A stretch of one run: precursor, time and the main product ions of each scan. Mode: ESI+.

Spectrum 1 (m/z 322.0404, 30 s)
Mass	relative abundance
287.0242	100
269.0136	56
292.0293	21
310.0399	18
288.0261	11
169.0345	11
293.0373	10
243.0355	8
270.0154	8
259.0294	8
197.0295	8
241.0188	6
175.0451	4
187.0452	3

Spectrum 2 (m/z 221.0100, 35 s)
Mass	relative abundance
197.9916	100
179.9810	90
100.0243	41
90.0549	16
118.0348	15
175.0865	13
82.0140	12
202.1074	8
180.9823	7
198.9928	6
202.9971	6
184.0970	3
115.0388	3
176.1080	3

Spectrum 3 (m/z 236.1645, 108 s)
Mass	relative abundance
236.1662	100
218.1541	29
86.0965	16
114.0913	5
96.0807	3
219.1584	2
87.0998	2
152.1070	2
87.0446	2
208.1706	1
194.1553	1
58.0659	1
95.0861	1
190.1603	1
105.0704	1

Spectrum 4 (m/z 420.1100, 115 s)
Mass	relative abundance
293.0285	100
325.0554	74
265.0339	31
321.0237	26
353.0509	26
283.0450	25
261.0031	18
237.0390	10
385.0774	8
193.0503	7
113.0699	5
327.0091	5
338.1682	5
84.0807	5
221.0451	4
130.0508	4
84.0443	4

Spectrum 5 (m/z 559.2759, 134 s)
Mass	relative abundance
427.2229	100
383.2327	22
235.1479	16
287.1384	11
428.2285	11
410.1958	10
409.2131	9
281.1532	9
181.1013	8
368.1863	7
237.1647	6
109.0648	6
283.1688	5
227.1077	4
195.1168	4
324.1954	4
81.0700	4
163.0754	4

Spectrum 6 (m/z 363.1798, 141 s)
Mass	relative abundance
309.1483	100
237.1637	72
281.1536	66
299.1635	65
363.1780	63
253.1593	60
181.1014	36
131.0851	36
235.1481	35
143.0853	35
169.1011	27
199.1121	26
145.1011	23
327.1583	22
95.0856	22
147.0804	20
93.0699	20
83.0492	19

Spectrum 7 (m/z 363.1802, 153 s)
Mass	relative abundance
363.1771	100
281.1535	63
131.0855	57
143.0856	54
145.0649	51
299.1634	46
145.1013	46
81.0701	45
117.0698	43
119.0855	41
105.0699	41
169.1011	40
129.0698	40
95.0855	38
239.1431	38
157.1015	35
195.1169	35
123.0804	34

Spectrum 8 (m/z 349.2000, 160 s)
Mass	relative abundance
145.1012	100
349.1978	95
173.0964	77
143.0856	59
131.0854	50
188.1063	47
183.1169	42
161.0961	39
330.2088	39
157.1016	37
105.0701	37
95.0856	36
285.1828	35
313.1771	35
189.0910	33
133.1007	33
119.0855	31
107.0854	31

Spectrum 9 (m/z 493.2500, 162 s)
Mass	relative abundance
287.1386	100
429.2397	43
288.1424	38
430.2424	27
270.1118	12
475.2463	9
133.0607	8
243.1497	8
184.1123	8
228.1019	7
411.2308	6
289.1519	6
271.1157	5
172.1118	5
143.0858	5
87.0554	5
95.0856	5
333.1444	4

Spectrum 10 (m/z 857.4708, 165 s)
Mass	relative abundance
287.1385	100
429.2384	64
270.1124	13
411.2278	12
288.1434	10
243.1485	8
430.2409	8
184.1123	8
228.1017	5
172.1117	5

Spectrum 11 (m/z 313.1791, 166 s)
Mass	relative abundance
313.1765	100
215.1068	82
267.1741	77
143.0857	74
295.1691	68
169.1013	59
171.1169	53
161.0962	52
183.1168	48
131.0854	47
133.1012	46
105.0700	40
69.0702	40
145.1014	38
249.1641	37
239.1788	36
129.0697	34
285.1833	32

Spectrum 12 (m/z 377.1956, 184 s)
Mass	relative abundance
281.1534	100
299.1635	93
253.1588	64
327.1584	63
309.1479	62
377.1919	60
237.1641	59
131.0856	59
235.1480	58
263.1429	54
143.0856	48
195.1166	47
181.1013	46
341.1747	44
169.1010	42
95.0855	41
145.1013	41
105.0699	40

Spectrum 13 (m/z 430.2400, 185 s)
Mass	relative abundance
287.1383	100
288.1418	36
184.1119	28
270.1115	21
228.1019	17
172.1118	13
243.1488	13
171.1041	11
430.2408	8
271.1154	7
182.0961	7
185.1155	7
198.1274	6
224.1069	6
241.1333	5
289.1512	5
107.0854	5
229.1050	5

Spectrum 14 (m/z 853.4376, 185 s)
Mass	relative abundance
427.2227	100
287.1383	63
371.1610	34
383.2313	32
288.1460	31
429.2386	19
243.1499	11
475.1974	10
425.2069	8
311.1881	8
327.1712	7
407.2277	6
184.1113	6
640.9344	6
483.2519	6
428.2299	6
269.1280	6
478.3123	6

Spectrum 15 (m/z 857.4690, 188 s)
Mass	relative abundance
287.1386	100
429.2384	54
270.1126	15
288.1427	11
184.1120	8
243.1494	7
228.1027	7
430.2431	6
411.2253	6
289.1544	5
172.1125	4
373.1776	4
125.0965	4
311.1649	4
247.1093	3
131.0861	3
387.1790	3

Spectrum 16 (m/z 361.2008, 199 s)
Mass	relative abundance
361.1979	100
131.0855	84
187.0753	81
283.1690	75
311.1634	71
255.1743	69
95.0855	64
159.0806	59
265.1585	50
143.0856	45
81.0700	43
237.1639	40
145.1012	34
105.0699	33
69.0702	31
181.1012	29
133.1012	29
293.1529	28

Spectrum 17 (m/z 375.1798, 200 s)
Mass	relative abundance
297.1485	100
95.0856	95
145.1012	81
251.1431	77
375.1766	77
109.1013	74
131.0854	74
105.0700	67
223.1485	63
143.0855	62
279.1376	61
84.0809	60
81.0701	55
195.1168	54
157.1013	54
181.1012	54
69.0702	53
93.0699	52

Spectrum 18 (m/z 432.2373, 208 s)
Mass	relative abundance
241.1951	100
290.1380	71
400.2106	65
432.2342	60
354.2062	56
109.1012	50
414.2254	41
368.2221	28
289.1266	27
372.2166	27
95.0856	24
81.0700	23
69.0702	23
143.0857	23
396.2168	21
386.2325	20
131.0856	20
185.1325	19

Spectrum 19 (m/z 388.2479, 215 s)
Mass	relative abundance
388.2509	100
370.2380	60
109.1012	48
332.1856	21
81.0700	9
67.0545	9
218.1178	8
220.0971	8
107.0855	8
204.1022	7
262.1437	7
371.2428	7
222.1127	7
95.0854	7
168.0656	7
93.0699	7
69.0702	6
314.1750	6

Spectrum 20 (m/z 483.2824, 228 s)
Mass	relative abundance
375.2408	100
407.2671	43
451.2571	28
332.2347	16
376.2448	12
310.2523	10
304.2026	6
419.2296	5
408.2712	5
465.2352	5
452.2595	4
434.2316	4
393.2519	3

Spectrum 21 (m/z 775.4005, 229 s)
Mass	relative abundance
443.2034	100
383.1829	62
355.1882	36
444.2068	12
384.1862	7
356.1911	5
365.1725	4

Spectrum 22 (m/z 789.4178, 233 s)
Mass	relative abundance
457.2198	100
397.1988	33
337.1771	28
458.2224	12
383.1823	6
339.1934	6
355.1895	5
429.2257	5
369.2042	4
413.1942	3
195.1178	3
353.1741	3
145.1017	3

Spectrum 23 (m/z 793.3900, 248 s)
Mass	relative abundance
419.1807	100
397.2492	21
109.1012	12
420.1823	11
397.1984	10
104.9924	10
371.2183	9
353.2579	7
302.1389	7
341.1838	7
385.1987	7
283.1676	6
329.1738	6
281.2133	6
444.2397	5
107.0857	5
297.1946	4
398.2036	4

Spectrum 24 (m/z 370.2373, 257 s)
Mass	relative abundance
370.2411	100
324.2320	71
109.1012	26
199.1483	13
253.1948	11
268.1689	10
314.1744	10
197.1324	9
281.1897	8
69.0702	8
352.2273	8
242.1539	7
171.1169	7
325.2359	7
159.1168	7
157.1011	7
81.0701	7
225.1280	6

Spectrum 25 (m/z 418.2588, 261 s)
Mass	relative abundance
418.2631	100
109.1012	88
269.1898	63
297.1840	47
241.1950	42
90.0550	42
81.0700	39
386.2317	33
145.1011	32
368.2222	31
185.1321	31
107.0855	29
69.0702	28
157.1015	26
183.1170	25
329.2104	24
131.0856	24
159.1167	24

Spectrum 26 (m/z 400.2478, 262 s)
Mass	relative abundance
369.2033	100
368.2224	44
322.2164	19
400.2454	7
280.1694	3
339.1931	3
109.1012	3

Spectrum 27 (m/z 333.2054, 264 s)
Mass	relative abundance
333.2035	100
145.1013	20
131.0856	16
69.0702	16
105.0699	15
143.0856	15
81.0700	14
109.1012	14
157.1015	13
95.0855	13
173.0962	11
119.0855	11
107.0855	10
171.1169	10
93.0699	10
185.1328	10
91.0542	9
159.1167	9

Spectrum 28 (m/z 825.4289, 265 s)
Mass	relative abundance
407.2307	100
364.2246	60
397.1986	22
451.2202	21
389.2203	18
363.2412	17
408.2338	11
337.1767	7
346.2143	7
365.2286	7
390.2065	3

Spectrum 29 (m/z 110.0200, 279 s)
Mass	relative abundance
87.0041	100
96.0093	10
77.9989	9
88.0042	6
67.0546	6
97.0095	4
86.0064	3

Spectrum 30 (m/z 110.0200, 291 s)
Mass	relative abundance
87.0041	100
96.0093	11
67.0545	9
77.9989	9
88.0042	6
97.0095	5
86.0064	4

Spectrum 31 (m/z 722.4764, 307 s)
Mass	relative abundance
287.1387	100
429.2386	51
270.1121	12
288.1423	10
430.2425	8
411.2273	7
184.1123	7
243.1495	7
145.1012	6
228.1019	5
172.1121	4
289.1555	3
373.1758	3
131.0856	3
173.0963	3
107.0854	3
143.0855	3

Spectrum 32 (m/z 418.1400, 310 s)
Mass	relative abundance
339.2195	100
338.2111	52
324.1957	40
268.1331	29
418.1384	24
296.1642	23
109.1013	22
284.1642	19
282.1486	18
340.2229	14
297.1706	13
283.1551	10
228.1026	10
230.1172	9
254.1182	7
208.1123	6
325.1992	5
69.0703	4

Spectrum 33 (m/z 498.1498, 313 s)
Mass	relative abundance
356.2224	100
202.0861	58
290.1749	46
340.2274	44
326.2481	37
313.2022	30
371.2452	27
298.1795	17
341.2332	16
300.1942	16
312.1958	15
258.1486	14
268.1331	12
324.1934	11
357.2258	11
339.2187	11
109.1012	11
326.2109	11

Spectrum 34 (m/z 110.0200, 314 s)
Mass	relative abundance
87.0041	100
88.0042	11
96.0093	10
77.9988	8
97.0095	7
86.0064	4

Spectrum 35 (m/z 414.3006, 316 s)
Mass	relative abundance
414.3029	100
109.1011	45
382.2758	38
358.2371	21
107.0855	15
119.0856	15
396.2899	14
95.0857	10
272.1644	9
69.0701	7
359.1979	7
81.0699	7
59.0609	6
105.0699	6
244.1336	6
232.1337	6
258.1490	6
246.1467	6

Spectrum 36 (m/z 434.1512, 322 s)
Mass	relative abundance
353.2350	100
338.2113	44
352.2275	29
109.1013	24
354.2386	21
298.1794	19
434.1512	19
282.1487	18
296.1640	16
242.1175	16
310.1794	15
297.1710	11
311.1863	11
280.2055	9
339.2150	8
252.1747	6
279.1969	6
240.1020	6

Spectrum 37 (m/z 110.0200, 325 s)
Mass	relative abundance
87.0041	100
88.0042	15
96.0093	10
97.0096	10
77.9989	8
86.0064	4
67.0546	4

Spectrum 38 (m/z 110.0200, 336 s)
Mass	relative abundance
87.0041	100
88.0043	16
96.0093	11
97.0096	10
77.9989	9
86.0065	4

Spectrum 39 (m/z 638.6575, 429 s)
Mass	relative abundance
310.3088	100
309.3262	53
327.3376	22
593.5978	19
311.3131	4

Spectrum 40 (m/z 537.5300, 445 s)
Mass	relative abundance
282.2782	100
281.2947	34
299.3055	22
454.0267	4
488.5055	4

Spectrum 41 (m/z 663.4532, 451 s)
Mass	relative abundance
495.2653	100
439.2025	56
551.3281	43
383.1411	34
607.3897	31
57.0704	25
327.0771	24
496.2669	4
608.3884	4

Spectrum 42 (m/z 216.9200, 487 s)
Mass	relative abundance
80.9480	100
90.9767	24

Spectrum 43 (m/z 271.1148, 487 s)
Mass	relative abundance
271.1153	100
135.0031	12
230.1403	12
162.9972	6
148.0874	3
95.0096	3

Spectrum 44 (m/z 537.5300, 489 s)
Mass	relative abundance
282.2782	100
281.2947	33
299.3050	26

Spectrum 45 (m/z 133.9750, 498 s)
Mass	relative abundance
90.0008	100
99.0060	57
91.0005	32
89.0020	31
119.9572	19
100.0058	18
98.0073	17
101.0112	15
117.9595	9
84.9598	9
115.9641	6
121.9568	6
74.9378	5
120.9653	5
113.9637	4
118.9596	4
92.9488	3

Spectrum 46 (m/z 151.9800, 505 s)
Mass	relative abundance
88.0043	100
97.0096	59
128.0192	26
111.9683	23
100.0143	20
115.9641	19
84.9598	16
100.0242	14
111.0202	14
89.0019	14
70.9421	13
133.9746	12
129.9789	11
78.9989	10
129.0203	10
138.9801	10
105.0033	9
113.9636	8

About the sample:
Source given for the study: environmental samples
Mass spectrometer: Q Exactive
Preparation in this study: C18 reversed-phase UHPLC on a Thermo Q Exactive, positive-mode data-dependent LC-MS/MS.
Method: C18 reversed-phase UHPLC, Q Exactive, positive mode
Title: EMP 500 Metabolomics
Keywords: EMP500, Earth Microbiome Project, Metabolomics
